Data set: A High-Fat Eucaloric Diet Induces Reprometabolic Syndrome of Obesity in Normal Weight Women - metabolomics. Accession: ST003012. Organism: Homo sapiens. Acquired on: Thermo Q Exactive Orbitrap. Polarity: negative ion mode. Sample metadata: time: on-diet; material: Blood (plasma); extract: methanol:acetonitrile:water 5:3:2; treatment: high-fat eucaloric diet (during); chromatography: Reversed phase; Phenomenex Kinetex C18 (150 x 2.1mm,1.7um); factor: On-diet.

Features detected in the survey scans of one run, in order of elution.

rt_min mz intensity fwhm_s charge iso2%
4.02 174.946 2.5e5 24 - -
4.02 154.974 1.6e5 10 - -
4.02 114.935 5.2e4 11 - -
4.02 318.778 4.3e4 7 - -
4.02 125.071 4.1e4 14 - -
4.02 146.046 3.7e4 6 - -
4.02 297.828 3.5e4 8 - -
4.02 164.888 3.4e4 4 - -
4.02 218.858 3.3e4 7 - -
4.02 199.850 8.3e4 8 - -
4.02 206.961 5.6e4 5 - -
4.02 139.061 4.7e4 17 - -
4.02 167.056 4.5e4 19 - -
4.02 113.071 4.4e4 15 - -
4.02 117.931 4.0e4 14 - -
4.02 97.003 3.9e4 4 - -
4.02 151.070 3.3e4 5 - -
4.02 109.003 3.2e4 2 - -
4.02 201.089 3.0e4 3 - -
4.02 140.939 2.3e4 3 - -
4.03 314.785 6.1e4 5 - -
4.03 214.859 2.9e5 11 - -
4.03 292.837 1.7e5 9 1 -
4.03 317.779 1.4e5 6 - -
4.03 299.776 5.7e4 7 - -
4.03 394.756 3.9e4 5 - -
4.03 215.859 3.8e4 11 - -
4.03 372.809 3.4e4 21 - -
4.04 173.994 1.7e5 11 - -
4.04 218.852 1.6e5 12 - -
4.04 234.820 8.2e4 7 - -
4.04 315.771 4.9e4 4 - -
4.04 399.702 4.6e4 5 - -
4.04 262.819 4.6e4 20 - -
4.04 198.905 3.5e4 15 - -
4.05 200.858 2.2e5 12 - -
4.05 196.894 1.3e5 12 - -
4.05 193.072 9.1e4 5 - -
4.05 242.930 6.2e4 11 - -
4.05 160.917 5.2e4 20 - -
4.05 153.066 4.9e4 22 - -
4.05 201.858 4.7e4 14 - -
4.05 188.949 4.4e4 8 - -
4.05 123.901 4.3e4 11 - -
4.05 138.889 4.1e4 13 - -
4.05 132.980 3.8e4 1 - -
4.05 276.821 3.7e4 8 - -
4.05 203.004 3.6e4 9 - -
4.05 171.946 3.2e4 5 - -
4.05 176.894 3.1e4 12 - -
4.05 278.836 3.1e4 8 - -
4.05 136.898 2.7e4 8 - -
4.05 310.826 2.3e4 2 - -
4.05 199.919 2.3e4 4 - -
4.05 117.923 2.1e4 3 - -
4.05 159.978 2.7e5 12 - -
4.05 116.924 1.8e5 3 - -
4.05 114.987 1.5e5 11 - -
4.05 78.958 1.3e5 22 - -
4.05 164.934 7.1e4 9 - -
4.05 148.949 5.8e4 11 - -
4.05 232.906 3.3e4 7 - -
4.05 142.050 2.8e4 4 - -
4.05 98.043 2.5e4 18 - -
4.06 230.909 1.9e5 10 - -
4.06 223.977 8.5e4 10 - -
4.06 184.903 8.0e4 11 - -
4.06 241.933 5.8e4 12 - -
4.06 231.909 5.0e4 11 - -
4.06 156.998 3.9e4 22 - -
4.06 259.819 3.8e4 18 - -
4.06 202.903 3.1e4 18 - -
4.06 188.009 6.1e4 11 - -
4.06 129.003 5.4e4 11 - -
4.06 132.980 4.9e4 3 - -
4.06 245.925 3.6e4 5 - -
4.06 189.888 2.6e4 2 - -
4.06 111.007 2.4e4 4 - -
4.07 240.933 2.9e5 15 - -
4.07 322.942 4.7e4 7 - -
4.07 300.900 3.9e4 11 - -
4.07 174.997 2.9e4 6 - -
4.07 254.949 5.9e4 12 - -
4.08 174.991 2.1e5 12 - -
4.08 244.924 1.1e5 10 - -
4.08 150.946 2.8e4 11 - -
4.09 260.818 3.2e4 19 - -
4.09 160.982 4.2e4 12 - -
4.09 164.944 3.9e4 9 - -
4.10 209.961 1.8e5 12 - -
4.10 116.924 1.6e5 5 - -
4.10 96.976 6.0e4 5 - -
4.10 149.071 3.6e4 5 - -
4.10 340.796 3.0e5 15 1 39
4.10 210.958 2.2e5 13 - -
4.10 337.797 1.9e5 20 - -
4.10 334.798 1.7e5 19 1 62
4.10 339.796 1.3e5 21 - -
4.10 162.954 8.6e4 10 - -
4.10 217.003 5.6e4 13 - -
